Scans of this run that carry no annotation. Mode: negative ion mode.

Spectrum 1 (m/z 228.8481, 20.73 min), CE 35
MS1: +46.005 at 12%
59.013	999
138.023	905
157.183	815
188.870	824

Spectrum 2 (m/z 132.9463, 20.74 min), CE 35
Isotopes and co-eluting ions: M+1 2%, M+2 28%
55.341	142
57.050	165
59.014	999
74.127	158
77.730	152
78.694	147
84.709	163
95.753	161
117.946	147

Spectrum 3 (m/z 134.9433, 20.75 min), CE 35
50.077	293
57.038	319
59.013	999
60.993	381
99.925	791

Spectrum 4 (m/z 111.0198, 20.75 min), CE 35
60.168	754
61.210	873
77.136	812
85.860	999
88.051	672
89.959	755
100.929	687

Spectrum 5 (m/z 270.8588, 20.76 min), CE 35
51.142	453
53.764	588
59.013	999
68.857	517
86.789	482
89.441	471
103.658	521
124.050	545
225.953	527

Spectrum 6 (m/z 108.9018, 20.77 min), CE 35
51.327	965
52.282	812
56.626	999
57.122	912
72.537	856
74.054	838
94.683	852
103.846	970

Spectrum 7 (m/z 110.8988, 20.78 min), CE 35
52.991	887
68.880	924
81.905	999

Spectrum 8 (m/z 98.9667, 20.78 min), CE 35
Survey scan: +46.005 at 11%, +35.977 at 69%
57.517	218
58.922	198
60.993	999
68.801	215
79.053	186

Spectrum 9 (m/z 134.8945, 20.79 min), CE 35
57.899	185
58.087	196
59.013	433
75.038	175
90.935	365
99.925	433
126.075	204
134.894	999

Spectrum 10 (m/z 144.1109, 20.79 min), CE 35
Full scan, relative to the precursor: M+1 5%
51.062	511
61.988	828
62.965	408
91.093	471
123.999	510
132.827	574
144.111	999

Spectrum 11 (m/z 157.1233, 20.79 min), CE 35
59.014	999

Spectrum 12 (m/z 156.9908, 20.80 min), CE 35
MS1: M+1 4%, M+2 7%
59.014	999

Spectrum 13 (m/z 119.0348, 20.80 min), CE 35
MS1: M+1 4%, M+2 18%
59.014	999

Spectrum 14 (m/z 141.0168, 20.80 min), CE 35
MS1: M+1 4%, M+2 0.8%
59.014	999
78.919	13

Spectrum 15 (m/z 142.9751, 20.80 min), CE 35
59.014	999
80.916	53
131.102	25
134.070	30

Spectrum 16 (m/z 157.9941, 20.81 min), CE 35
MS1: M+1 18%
50.814	15
55.342	15
59.014	999
59.993	15
60.017	282
69.817	18
73.862	16
77.507	15
80.625	20
152.648	15

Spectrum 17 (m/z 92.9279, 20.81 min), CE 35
53.108	659
59.013	893
65.014	999
69.391	637
69.676	683
73.171	641
74.952	763

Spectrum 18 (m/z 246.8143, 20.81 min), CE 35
108.902	999
110.899	306
143.031	222
175.076	425
176.084	338

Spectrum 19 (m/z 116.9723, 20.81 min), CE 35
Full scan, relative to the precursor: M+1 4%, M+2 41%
54.276	483
58.195	528
59.013	999
62.542	485
73.411	542
75.472	471
85.208	505
97.195	537
99.925	731
102.355	498

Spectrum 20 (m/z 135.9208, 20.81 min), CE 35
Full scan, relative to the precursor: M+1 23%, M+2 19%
60.263	182
60.911	194
61.342	159
61.988	999
65.357	166
66.450	166
66.830	158
67.450	174
70.640	222
76.139	158
89.685	163
93.508	177
96.746	169
97.822	178
110.042	189

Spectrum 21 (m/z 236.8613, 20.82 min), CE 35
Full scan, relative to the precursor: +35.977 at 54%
59.013	999
72.969	827
80.907	578
104.993	494
108.856	547
131.162	652
203.032	572

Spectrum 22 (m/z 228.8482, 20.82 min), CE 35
59.013	999
60.027	588
92.928	608
100.087	566
134.851	704
161.961	820
184.051	563

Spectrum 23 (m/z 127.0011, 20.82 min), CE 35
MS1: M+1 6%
54.390	154
55.424	160
56.256	168
58.811	133
59.014	999
61.697	153
69.377	167
103.335	167

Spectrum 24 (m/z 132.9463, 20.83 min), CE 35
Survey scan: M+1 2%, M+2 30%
59.013	999
61.006	213
116.071	187
116.897	197

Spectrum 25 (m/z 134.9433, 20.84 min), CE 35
59.013	745
90.935	380
99.925	999
102.883	302
107.050	316

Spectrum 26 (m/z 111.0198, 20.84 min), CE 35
50.028	877
51.736	848
59.743	796
60.774	802
61.560	805
64.004	760
67.161	814
70.304	755
84.058	999
91.499	833

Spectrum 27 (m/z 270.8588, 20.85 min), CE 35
53.912	739
59.013	964
132.946	983
205.964	721
221.219	999

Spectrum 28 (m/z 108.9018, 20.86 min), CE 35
52.819	983
55.960	958
56.488	910
56.666	999

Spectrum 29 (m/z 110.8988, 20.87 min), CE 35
51.389	847
53.586	917
55.784	792
56.337	838
56.659	999
58.407	837
86.945	832

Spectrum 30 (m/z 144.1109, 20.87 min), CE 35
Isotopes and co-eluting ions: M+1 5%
60.017	481
61.988	999
116.018	398
136.114	369
137.068	387
139.102	396

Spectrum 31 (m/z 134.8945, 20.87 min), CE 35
57.995	155
59.013	240
76.092	158
89.101	179
90.936	198
99.925	249
107.049	242
126.901	194
134.894	999

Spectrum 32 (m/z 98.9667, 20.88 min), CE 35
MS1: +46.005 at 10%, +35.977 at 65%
59.013	415
60.993	999
62.555	229
66.716	273
68.113	249
69.561	254

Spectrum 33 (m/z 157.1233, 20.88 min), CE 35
59.014	999

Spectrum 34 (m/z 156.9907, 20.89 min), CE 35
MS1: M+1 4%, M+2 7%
59.014	999

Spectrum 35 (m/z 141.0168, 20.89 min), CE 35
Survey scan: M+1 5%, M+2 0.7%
59.014	999
78.918	20

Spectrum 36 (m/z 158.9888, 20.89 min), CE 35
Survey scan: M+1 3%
59.014	999
60.017	26
60.993	73
61.018	32
147.013	12

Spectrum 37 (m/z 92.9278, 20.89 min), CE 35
65.014	999
65.687	410
89.114	459

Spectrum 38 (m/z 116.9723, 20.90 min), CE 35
59.014	999
59.742	428
81.172	407
90.713	384
99.925	905

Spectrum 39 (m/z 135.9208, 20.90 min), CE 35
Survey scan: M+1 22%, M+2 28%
53.940	164
54.775	160
55.556	172
56.880	163
57.428	170
61.988	999
78.867	196
84.725	154
87.680	156
104.496	143

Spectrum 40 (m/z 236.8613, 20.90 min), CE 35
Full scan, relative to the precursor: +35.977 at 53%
57.969	484
59.013	793
66.067	447
72.969	999
88.929	475
110.119	505
168.988	539

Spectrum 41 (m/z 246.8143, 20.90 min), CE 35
83.014	175
91.021	157
108.901	999
110.899	260
175.076	312
176.084	329

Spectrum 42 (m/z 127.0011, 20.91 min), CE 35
50.372	151
52.671	176
55.795	159
59.013	999
59.015	178
76.298	169
84.379	179
87.859	179
120.650	188

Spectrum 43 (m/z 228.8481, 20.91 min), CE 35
59.013	832
70.024	571
92.927	999
102.040	604
149.989	780
150.008	898

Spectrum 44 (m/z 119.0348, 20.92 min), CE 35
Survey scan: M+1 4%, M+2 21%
59.014	999

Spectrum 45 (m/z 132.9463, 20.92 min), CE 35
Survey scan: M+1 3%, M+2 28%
59.013	999
61.975	189
65.907	240
71.086	190
81.048	188
91.017	168

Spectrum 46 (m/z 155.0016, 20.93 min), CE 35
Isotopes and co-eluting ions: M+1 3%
59.014	999
76.969	18

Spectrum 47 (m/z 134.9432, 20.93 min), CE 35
59.013	999
99.925	908
107.050	591

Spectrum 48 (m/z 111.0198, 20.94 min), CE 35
51.778	999
53.606	802
58.044	831
61.728	859
66.397	818
70.571	772
71.544	765
72.166	929
96.388	807
111.020	878

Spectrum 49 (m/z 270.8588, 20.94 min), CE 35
59.013	999
97.120	787
113.867	951
148.901	880

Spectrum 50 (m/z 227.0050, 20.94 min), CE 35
59.014	999
64.027	120
149.997	166
166.983	282

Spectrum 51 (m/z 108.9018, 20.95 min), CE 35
58.973	803
75.352	830
92.575	798
93.589	826
99.277	999
105.540	821

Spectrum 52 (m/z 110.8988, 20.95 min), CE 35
53.298	903
55.553	828
56.104	680
56.655	999
57.859	808
90.507	664
91.730	744
91.733	749

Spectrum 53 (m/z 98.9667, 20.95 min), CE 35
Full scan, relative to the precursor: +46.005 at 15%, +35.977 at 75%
50.003	201
59.013	227
60.993	999
74.953	187
86.976	195
87.875	185

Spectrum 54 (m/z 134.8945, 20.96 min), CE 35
55.029	158
59.013	203
60.020	157
90.935	164
99.925	337
134.894	999

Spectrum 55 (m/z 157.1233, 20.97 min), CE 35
59.014	999

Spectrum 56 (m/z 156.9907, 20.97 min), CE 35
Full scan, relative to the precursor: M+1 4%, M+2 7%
59.014	999

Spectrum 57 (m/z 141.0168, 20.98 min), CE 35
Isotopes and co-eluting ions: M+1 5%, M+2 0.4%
59.014	999
78.918	16

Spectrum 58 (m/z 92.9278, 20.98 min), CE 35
51.404	398
52.732	388
53.844	408
54.731	426
58.102	365
59.013	949
61.611	422
62.921	377
65.014	999
71.268	366
80.393	413

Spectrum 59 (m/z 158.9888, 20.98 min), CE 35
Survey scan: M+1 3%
59.014	999
60.017	27
60.993	63
61.018	53
86.112	12
144.165	13
145.940	12

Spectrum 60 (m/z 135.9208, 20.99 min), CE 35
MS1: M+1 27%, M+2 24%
61.988	999
79.060	136
99.993	145
125.955	146

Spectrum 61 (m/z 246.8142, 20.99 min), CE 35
55.053	147
56.036	122
63.929	134
108.902	999
110.899	200
140.073	135
175.076	384
176.084	217
232.883	170

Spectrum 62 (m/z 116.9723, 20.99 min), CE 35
53.861	388
54.192	380
57.245	389
57.658	446
59.013	999
87.263	403
94.892	489
99.925	818
102.352	452
115.246	443

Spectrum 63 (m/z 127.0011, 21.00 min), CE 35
50.743	177
51.431	170
59.014	999
61.246	148
72.206	179
84.518	178
88.130	176
97.605	167
107.315	156

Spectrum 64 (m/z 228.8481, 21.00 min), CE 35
59.013	846
78.029	431
92.928	999
145.155	465

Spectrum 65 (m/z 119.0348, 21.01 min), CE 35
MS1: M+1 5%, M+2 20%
59.014	999

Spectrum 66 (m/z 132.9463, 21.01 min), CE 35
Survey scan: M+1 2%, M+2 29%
59.013	999
91.368	153
126.461	157

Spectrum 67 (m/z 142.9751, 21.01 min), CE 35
59.014	999
60.321	25
80.917	51
83.468	26

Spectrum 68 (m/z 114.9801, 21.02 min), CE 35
51.265	999
55.145	863
73.031	893
77.322	975

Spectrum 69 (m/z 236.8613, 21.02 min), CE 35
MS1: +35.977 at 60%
53.942	604
59.013	956
72.969	999
81.011	674
112.989	628
120.127	692
197.827	719

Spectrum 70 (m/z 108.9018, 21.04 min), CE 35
61.530	999
67.965	920

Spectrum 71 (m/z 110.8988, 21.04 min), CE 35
54.863	999
55.781	701
59.643	839
62.592	831
74.915	758
94.493	737

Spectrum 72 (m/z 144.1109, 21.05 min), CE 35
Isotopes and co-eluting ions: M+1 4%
52.975	524
61.988	921
126.053	545
144.111	999

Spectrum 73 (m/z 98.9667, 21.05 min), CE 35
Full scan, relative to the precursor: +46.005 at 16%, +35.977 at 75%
60.993	999
69.944	208
71.993	207
89.918	179

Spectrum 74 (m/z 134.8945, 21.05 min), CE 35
53.057	205
59.013	415
60.983	208
90.935	192
99.925	357
107.050	338
126.898	212
134.894	999

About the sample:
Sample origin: Vibrio cholerae
Instrument: Thermo Fusion Orbitrap
Strain: N16961 background
Material: bacterial cells
Method: hilic neg
Run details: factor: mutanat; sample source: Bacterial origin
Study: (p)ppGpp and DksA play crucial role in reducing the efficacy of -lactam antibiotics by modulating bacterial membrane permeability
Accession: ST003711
